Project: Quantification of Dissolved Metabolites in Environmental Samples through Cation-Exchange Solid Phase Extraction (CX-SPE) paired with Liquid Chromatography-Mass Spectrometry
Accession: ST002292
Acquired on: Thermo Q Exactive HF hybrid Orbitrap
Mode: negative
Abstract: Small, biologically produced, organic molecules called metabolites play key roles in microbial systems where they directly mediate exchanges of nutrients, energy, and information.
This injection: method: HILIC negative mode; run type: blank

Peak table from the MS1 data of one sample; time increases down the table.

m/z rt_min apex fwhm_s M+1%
161.083 14.19 9.6e4 5 -
117.020 14.19 5.4e4 11 -
172.070 14.19 4.0e4 22 -
212.134 14.22 5.8e4 20 -
118.998 14.24 2.6e5 23 -
91.021 14.24 9.7e4 24 -
100.490 14.25 1.3e5 7 -
339.905 14.29 6.6e4 13 -
183.067 14.30 8.6e4 14 -
166.062 14.30 7.6e4 21 -
176.057 14.30 5.4e4 10 -
148.062 14.30 4.0e4 29 -
93.034 14.32 1.9e5 478 -
79.956 14.32 1.7e5 16 -
158.975 14.32 5.8e4 16 -
235.122 14.32 4.8e4 18 -
61.005 14.32 4.7e4 21 -
182.047 14.32 4.5e4 30 -
100.490 14.34 2.4e5 13 -
100.986 14.34 1.2e5 12 -
156.996 14.34 1.0e5 23 -
95.013 14.34 8.5e4 13 -
212.131 14.34 5.7e4 9 -
168.981 14.34 5.5e4 16 -
285.965 14.34 5.0e4 15 -
63.961 14.34 4.1e4 11 -
262.961 14.35 2.3e5 15 -
149.008 14.35 2.2e5 33 -
328.933 14.35 1.7e5 15 -
171.983 14.35 1.3e5 19 -
368.926 14.35 7.9e4 17 -
374.952 14.35 7.4e4 16 -
61.027 14.35 7.3e4 16 -
434.898 14.35 7.1e4 15 -
424.963 14.35 6.4e4 7 -
227.105 14.35 4.7e4 10 -
114.935 14.37 9.2e4 12 -
117.020 14.37 5.3e4 9 -
189.041 14.37 4.8e4 16 -
250.037 14.38 4.4e4 5 -
